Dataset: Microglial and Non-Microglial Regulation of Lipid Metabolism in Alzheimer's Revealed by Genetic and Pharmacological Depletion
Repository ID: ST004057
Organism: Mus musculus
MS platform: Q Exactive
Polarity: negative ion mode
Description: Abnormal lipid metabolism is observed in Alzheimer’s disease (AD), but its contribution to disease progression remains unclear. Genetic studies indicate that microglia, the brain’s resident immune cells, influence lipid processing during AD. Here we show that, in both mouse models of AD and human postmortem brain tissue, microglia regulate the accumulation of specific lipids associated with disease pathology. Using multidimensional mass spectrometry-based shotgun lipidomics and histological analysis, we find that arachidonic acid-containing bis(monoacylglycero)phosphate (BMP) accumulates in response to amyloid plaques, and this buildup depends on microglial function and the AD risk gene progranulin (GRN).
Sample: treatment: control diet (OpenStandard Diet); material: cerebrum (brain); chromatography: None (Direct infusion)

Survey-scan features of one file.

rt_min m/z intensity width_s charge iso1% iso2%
2.28 751.435 2.8e4 4 - - -
2.28 786.562 2.7e4 13 - - -
2.28 986.930 2.7e4 12 - - -
2.28 572.429 2.7e4 8 - - -
2.28 722.970 2.6e4 12 - - -
2.28 641.947 2.6e4 9 - - -
2.28 966.917 2.3e4 4 - - -
2.28 729.561 2.0e4 4 - - -
2.29 604.313 5.0e4 6 - - -
2.29 776.434 4.8e4 5 - - -
2.29 851.429 3.1e4 6 - - -
2.29 652.449 2.9e4 5 - - -
2.29 690.386 2.9e4 2 - - -
2.29 650.951 2.2e4 4 - - -
2.29 751.545 5.1e4 5 - - -
2.29 722.511 3.6e4 13 - - -
2.29 901.426 2.8e4 7 - - -
2.30 807.548 5.1e4 5 - - -
2.30 713.492 5.0e4 6 1 61 -
2.30 993.924 2.4e4 12 - - -
2.33 810.437 3.1e4 8 - - -
2.33 651.405 2.4e4 7 - - -
2.34 602.426 4.6e4 3 - - -
2.34 888.479 4.1e4 4 - - -
2.34 966.917 3.3e4 4 - - -
2.34 700.497 3.1e4 3 - - -
2.34 924.933 3.1e4 4 - - -
2.34 819.516 2.1e4 5 - - -
2.35 990.922 4.7e4 10 - - -
2.35 710.468 3.3e4 4 - - -
2.35 658.948 2.9e4 11 - - -
2.35 746.970 2.3e4 5 - - -
2.35 711.978 2.3e4 4 - - -
2.35 913.528 2.0e4 6 - - -
2.35 886.938 1.9e4 6 - - -
2.36 817.577 7.1e4 10 - - -
2.36 804.515 6.4e4 11 - - -
2.36 688.480 5.4e4 4 - - -
2.36 834.485 5.0e4 5 - - -
2.36 749.476 5.0e4 4 - - -
2.36 883.924 4.6e4 4 - - -
2.36 967.921 4.4e4 4 - - -
2.36 557.308 4.3e4 3 - - -
2.36 794.545 4.2e4 4 - - -
2.36 776.557 3.8e4 12 - - -
2.36 976.421 3.4e4 7 - - -
2.36 852.572 3.4e4 8 - - -
2.36 850.548 3.3e4 4 - - -
2.36 975.780 3.2e4 4 - - -
2.36 632.949 3.1e4 6 - - -
2.36 689.393 3.1e4 11 - - -
2.36 843.592 3.1e4 5 - - -
2.36 795.515 2.8e4 10 - - -
2.36 871.532 2.8e4 4 - - -
2.36 830.589 2.8e4 10 - - -
2.36 719.465 2.7e4 5 - - -
2.36 787.852 2.6e4 19 - - -
2.36 742.384 2.6e4 5 - - -
2.36 646.360 2.4e4 4 - - -
2.36 582.953 2.4e4 5 - - -
2.36 907.531 2.4e4 3 - - -
2.36 880.509 2.3e4 16 - - -
2.36 974.930 2.3e4 8 - - -
2.36 646.954 1.9e4 4 - - -
2.36 583.229 1.3e4 6 - - -
2.37 892.643 1.4e4 3 - - -
2.37 729.561 1.2e4 2 - - -
2.40 902.932 9.6e3 6 - - -
2.43 575.945 6.6e4 3 - - -
2.43 808.548 5.8e4 2 1 60 -
2.43 703.299 5.3e4 2 - - -
2.43 956.920 5.2e4 2 - - -
2.43 598.359 4.6e4 3 - - -
2.43 668.444 4.4e4 3 - - -
2.43 784.483 4.2e4 4 - - -
2.43 812.444 2.4e4 4 - - -
2.43 936.839 1.8e4 3 - - -
2.43 585.450 7.2e4 2 - - -
2.43 840.933 7.2e4 3 - - -
2.43 834.931 7.2e4 2 - - -
2.43 917.924 6.9e4 2 - - -
2.43 886.604 6.9e4 3 - - -
2.43 793.435 6.9e4 3 - - -
2.43 685.444 6.8e4 3 - - -
2.43 699.494 6.8e4 2 - - -
2.43 933.920 6.7e4 2 - - -
2.43 804.515 6.6e4 2 1 63 -
2.43 983.917 6.6e4 2 - - -
2.43 887.608 6.6e4 3 - - -
2.43 577.454 6.5e4 2 - - -
2.43 620.918 6.2e4 2 - - -
2.43 794.545 6.1e4 3 - - -
2.43 600.954 6.1e4 3 - - -
2.43 883.923 6.0e4 3 1 77 -
2.43 734.469 6.0e4 3 2 99 -
2.43 795.441 5.7e4 5 - - -
2.43 774.943 5.6e4 2 - - -
2.43 593.448 5.5e4 3 - - -
2.43 806.931 5.4e4 2 - - -
2.43 834.580 5.3e4 3 - - -
2.43 721.500 5.2e4 2 - - -
2.43 677.447 5.1e4 3 - - -
2.43 631.961 5.0e4 4 - - -
2.43 706.937 5.0e4 3 - - -
2.43 679.359 5.0e4 3 - - -
2.43 599.954 4.9e4 3 - - -
2.43 818.434 4.9e4 3 - - -
2.43 710.467 4.8e4 3 2 62 -
2.43 974.829 4.7e4 3 - - -
2.43 558.952 4.7e4 2 - - -
2.43 712.484 4.7e4 4 2 98 -
2.43 959.923 4.7e4 4 - - -
2.43 991.914 4.6e4 3 - - -
2.43 824.939 4.6e4 3 - - -
2.43 656.959 4.6e4 2 - - -
2.43 807.499 4.5e4 9 - - -
2.43 695.460 4.5e4 3 - - -
2.43 691.945 4.5e4 4 - - -
2.43 664.346 4.5e4 3 - - -
2.43 804.952 4.3e4 3 - - -
2.43 800.542 4.0e4 4 - - -
2.43 854.494 4.0e4 2 - - -
2.43 758.495 3.9e4 3 - - -
2.43 940.925 3.8e4 3 - - -
2.43 810.437 3.8e4 16 - - -
2.43 926.424 3.8e4 3 - - -
2.43 774.496 3.8e4 3 - - -
2.43 821.543 3.6e4 4 - - -
2.43 759.477 3.6e4 4 2 110 -
2.43 874.935 3.5e4 3 - - -
2.43 801.937 3.4e4 6 - - -
2.43 850.548 3.3e4 5 - - -
2.43 916.923 3.2e4 2 - - -
2.43 650.951 3.2e4 10 - - -
2.43 557.955 3.1e4 6 - - -
2.43 861.942 3.1e4 9 - - -
2.43 749.529 3.0e4 5 - - -
2.43 604.965 3.0e4 4 - - -
2.43 728.511 2.8e4 12 - - -
2.43 649.952 2.8e4 4 - - -
2.43 733.937 2.8e4 4 - - -
2.43 857.931 2.5e4 7 - - -
2.43 670.957 2.5e4 4 - - -
2.43 722.951 2.4e4 4 - - -
2.48 641.947 3.0e4 5 - - -
2.48 644.958 2.0e4 8 - - -
2.48 618.329 1.6e4 3 - - -
2.49 983.917 4.0e4 6 - - -
2.49 784.547 4.4e4 6 - - -
2.49 722.969 2.7e4 16 - - -
2.49 643.949 2.7e4 9 - - -
2.49 796.986 2.6e4 6 - - -
2.49 740.008 2.5e4 9 - - -
2.49 758.969 2.3e4 4 - - -
2.49 841.928 2.2e4 9 - - -
2.49 744.951 2.1e4 3 - - -
2.49 682.946 1.9e4 5 - - -
2.50 610.449 6.7e4 7 - - -
2.50 830.945 1.8e4 4 - - -
2.51 693.443 6.1e4 16 - - -
2.51 743.438 5.9e4 5 - - -
2.51 608.950 3.4e4 8 - - -
2.51 791.939 3.4e4 6 - - -
2.51 820.948 2.6e4 12 - - -
2.51 700.498 2.3e4 13 - - -
2.51 795.515 2.3e4 9 - - -
2.51 993.924 2.3e4 16 - - -
2.51 617.330 1.6e4 6 - - -
2.52 575.945 7.1e4 6 - - -
2.52 730.952 4.1e4 4 - - -
2.52 656.941 4.0e4 5 - - -
2.52 586.436 3.4e4 15 - - -
2.52 801.433 3.4e4 8 - - -
2.52 722.951 3.2e4 13 - - -
2.52 615.947 3.2e4 2 - - -
2.52 752.847 2.6e4 4 - - -
2.52 704.959 2.5e4 17 - - -
2.52 686.855 2.3e4 3 - - -
2.52 604.966 2.2e4 2 - - -
2.52 961.936 2.1e4 4 - - -
2.52 871.947 2.1e4 8 - - -
2.52 822.944 2.1e4 7 - - -
2.52 954.839 2.1e4 6 - - -
2.52 974.929 2.0e4 5 - - -
2.52 971.940 2.0e4 6 - - -
2.52 922.918 1.9e4 7 - - -
2.52 607.951 1.9e4 7 - - -
2.53 906.924 3.4e4 6 - - -
2.53 654.962 1.9e4 6 - - -
2.54 604.312 6.1e4 3 - - -
2.54 725.993 6.0e4 6 - - -
2.54 900.923 5.9e4 3 - - -
2.54 635.448 5.7e4 6 - - -
2.54 943.538 4.8e4 6 - - -
2.54 783.930 4.3e4 6 - - -
2.54 876.427 4.0e4 6 - - -
2.54 834.566 3.3e4 12 - - -
2.54 721.335 3.1e4 7 - - -
2.54 966.915 3.0e4 3 - - -
2.54 652.449 3.0e4 4 - - -
2.54 924.933 2.8e4 9 - - -
2.54 850.521 2.6e4 13 - - -
2.54 913.528 2.6e4 22 - - -
2.54 880.509 2.5e4 7 - - -
2.54 973.835 2.5e4 3 - - -
2.54 934.422 2.3e4 4 - - -
2.54 553.278 2.1e4 6 - - -
2.54 626.444 2.1e4 4 - - -
2.54 684.539 2.0e4 6 - - -
2.54 714.496 2.0e4 5 - - -
2.55 710.444 5.7e4 6 - - -
2.55 728.009 5.5e4 4 - - -
2.55 728.376 5.4e4 6 - - -
2.55 630.376 5.3e4 7 - - -
2.55 658.948 4.3e4 4 - - -
2.55 785.438 3.7e4 6 - - -
2.55 632.950 3.6e4 12 - - -
2.55 558.953 3.4e4 7 - - -
2.55 707.944 3.0e4 3 - - -
2.55 681.958 2.8e4 6 - - -
2.55 665.945 2.7e4 7 - - -
2.55 568.450 2.6e4 8 - - -
2.55 733.413 2.5e4 6 - - -
2.55 882.847 2.3e4 4 - - -
2.55 683.946 2.3e4 4 - - -
2.55 916.922 1.9e4 5 - - -
2.56 754.573 1.8e4 4 - - -
2.57 865.569 2.3e4 2 - - -
2.57 765.524 1.6e4 3 - - -
2.58 678.463 3.2e4 6 - - -
2.58 868.430 2.9e4 15 - - -
2.58 943.424 2.6e4 3 - - -
2.58 852.573 1.8e4 4 - - -
2.60 834.932 5.1e4 11 - - -
2.60 780.527 3.2e4 6 - - -
2.60 758.531 2.7e4 22 - - -
2.60 560.959 2.5e4 5 - - -
2.60 758.968 1.9e4 3 - - -
2.61 926.425 5.1e4 4 - - -
2.61 751.436 3.8e4 9 - - -
2.61 710.969 2.5e4 5 - - -
2.61 720.954 2.2e4 7 - - -
2.61 827.941 2.1e4 5 - - -
2.61 818.531 1.8e4 2 - - -
2.61 606.944 1.5e4 3 - - -
2.61 752.007 1.5e4 5 - - -
2.62 677.447 2.3e4 4 - - -
2.63 812.541 6.9e4 6 - - -
2.63 828.458 6.7e4 3 - - -
2.63 798.535 5.7e4 9 - - -
2.63 793.435 5.1e4 4 - - -
2.63 713.491 4.6e4 13 - - -
2.63 708.936 4.6e4 3 - - -
2.63 876.428 4.5e4 6 - - -
2.63 821.514 3.9e4 7 - - -
2.63 749.530 3.6e4 4 - - -
2.63 838.539 3.5e4 9 - - -
2.63 658.947 3.4e4 6 - - -
2.63 850.549 3.4e4 8 - - -
2.63 876.621 3.3e4 10 - - -
2.63 649.951 3.3e4 13 - - -
2.63 809.551 3.3e4 8 - - -
2.63 961.936 3.2e4 7 - - -
2.63 917.486 3.1e4 9 - - -
2.63 772.396 3.1e4 5 - - -
2.63 782.495 3.1e4 4 - - -
2.63 567.957 3.1e4 3 - - -
2.63 874.605 2.9e4 10 - - -
2.63 886.938 2.7e4 6 - - -
2.63 702.445 2.4e4 4 - - -
2.63 944.541 2.3e4 14 - - -
2.63 604.965 2.1e4 5 - - -
2.63 966.917 2.0e4 8 - - -
2.63 560.452 6.5e4 5 - - -
2.63 768.437 5.0e4 5 - - -
2.63 794.948 4.8e4 14 - - -
2.63 600.943 4.6e4 6 - - -
2.63 558.953 4.1e4 6 - - -
2.63 622.956 3.9e4 3 - - -
2.63 802.956 3.3e4 6 - - -
2.63 652.449 2.8e4 7 - - -
2.63 643.949 2.7e4 7 - - -
2.63 772.947 2.7e4 15 - - -
2.63 682.946 2.0e4 5 - - -
2.66 901.426 3.3e4 8 - - -
2.66 650.951 2.3e4 5 - - -
2.66 732.944 1.9e4 4 - - -
2.67 742.536 6.7e4 3 - - -
2.67 900.924 6.3e4 4 - - -
2.67 700.524 6.3e4 3 - - -
2.67 778.573 6.2e4 4 - - -
2.67 593.953 6.2e4 7 - - -
2.67 688.480 6.1e4 3 - - -
2.67 665.438 6.1e4 4 - - -
2.67 786.937 5.7e4 3 1 71 -
2.67 758.931 5.1e4 6 - - -
2.67 794.568 4.7e4 4 - - -
2.67 807.548 4.7e4 3 - - -
2.67 802.558 4.2e4 3 - - -
2.67 762.999 4.2e4 6 - - -
2.67 754.573 3.8e4 4 - - -
2.67 734.969 3.7e4 6 - - -
2.67 791.939 3.4e4 4 - - -
2.67 851.429 3.3e4 13 - - -
2.67 920.941 3.3e4 7 - - -
2.67 728.511 3.1e4 3 - - -
2.67 795.442 2.9e4 8 - - -
2.67 893.618 2.8e4 4 - - -
2.67 639.958 2.7e4 7 - - -
2.67 800.541 2.6e4 7 - - -
2.67 862.553 2.5e4 15 - - -
2.67 819.515 2.5e4 6 - - -
2.67 733.938 2.2e4 6 - - -
2.67 591.956 2.1e4 7 - - -
2.67 865.570 2.0e4 3 - - -
2.67 626.444 1.9e4 3 - - -
2.67 801.937 1.9e4 10 - - -
2.68 609.287 2.1e4 5 - - -
2.68 941.802 2.0e4 3 - - -
2.68 722.467 2.0e4 6 - - -
2.68 659.548 1.9e4 11 - - -
2.69 938.830 2.6e4 12 - - -
2.69 830.589 2.2e4 5 - - -
2.70 892.616 5.2e4 4 - - -
2.70 909.423 3.5e4 8 - - -
2.70 633.331 2.7e4 18 - - -
2.70 660.386 2.6e4 17 - - -
2.70 937.938 2.6e4 30 - - -
2.70 693.945 2.1e4 5 - - -
2.74 760.468 1.8e4 7 - - -
2.77 812.540 5.8e4 5 - - -
2.77 644.385 2.8e4 13 - - -
2.77 795.515 2.6e4 4 - - -
2.77 720.954 2.4e4 5 - - -
2.77 976.782 2.3e4 4 - - -
2.77 644.957 1.6e4 4 - - -
2.77 954.839 1.6e4 6 - - -
2.77 758.931 5.4e4 4 - - -
2.77 664.346 3.1e4 4 - - -
2.77 774.496 2.6e4 6 - - -
2.77 668.961 2.6e4 5 - - -
2.77 752.847 2.5e4 5 - - -
2.77 706.956 2.4e4 3 - - -
2.77 918.945 2.1e4 9 - - -
2.78 700.936 6.5e4 4 - - -
2.78 710.444 5.1e4 6 - - -
2.78 812.540 5.0e4 5 - - -
2.78 618.446 4.3e4 13 2 49 -
2.78 741.941 3.2e4 12 - - -
2.78 891.922 2.4e4 10 - - -
2.78 699.948 2.0e4 4 - - -
2.79 793.435 6.1e4 4 - - -
2.79 568.955 6.0e4 4 - - -
2.79 784.985 6.0e4 5 - - -
2.79 580.270 5.9e4 4 - - -
2.79 685.444 5.8e4 4 - - -
2.79 718.440 5.6e4 5 - - -
2.79 941.919 5.3e4 4 - - -
2.79 826.431 5.1e4 5 - - -
2.79 593.448 5.0e4 4 - - -
2.79 627.450 4.7e4 5 - - -
2.79 760.440 4.6e4 5 - - -
2.79 983.917 4.5e4 6 - - -
2.79 576.071 4.4e4 5 - - -
2.79 909.927 4.3e4 12 - - -
2.79 785.438 3.7e4 5 - - -
2.79 672.953 3.4e4 4 - - -
2.79 961.937 3.3e4 4 - - -
2.79 860.433 3.2e4 3 - - -
2.79 924.932 3.1e4 7 - - -
2.79 801.433 3.0e4 4 2 70 -
2.79 600.953 2.9e4 6 - - -
2.79 976.420 2.9e4 5 - - -
2.79 857.932 2.8e4 5 - - -
2.79 686.855 2.8e4 4 - - -
2.79 941.802 2.8e4 5 - - -
2.79 704.959 2.7e4 6 - - -
2.79 728.511 2.6e4 4 - - -
2.79 678.906 2.5e4 5 - - -
2.79 607.951 2.5e4 5 - - -
2.79 722.450 2.4e4 6 - - -
2.79 567.272 2.4e4 6 - - -
2.79 647.463 2.3e4 5 - - -
2.79 917.852 2.3e4 3 - - -
2.79 843.592 2.3e4 14 - - -
2.79 604.324 2.2e4 4 - - -
2.79 565.518 2.1e4 6 - - -
2.79 744.951 2.1e4 4 - - -
2.79 572.959 1.9e4 5 - - -
2.80 800.931 6.8e4 4 1 30 -
2.80 650.940 5.4e4 7 - - -
2.80 608.950 3.4e4 12 - - -
2.80 780.527 2.8e4 5 - - -
2.80 786.563 2.7e4 4 - - -
2.80 850.549 2.6e4 10 - - -
2.80 974.928 2.6e4 7 - - -
2.80 851.429 2.5e4 10 - - -
2.80 682.946 2.3e4 5 - - -
2.80 693.627 1.4e4 5 - - -
2.81 726.499 6.7e4 11 - - -
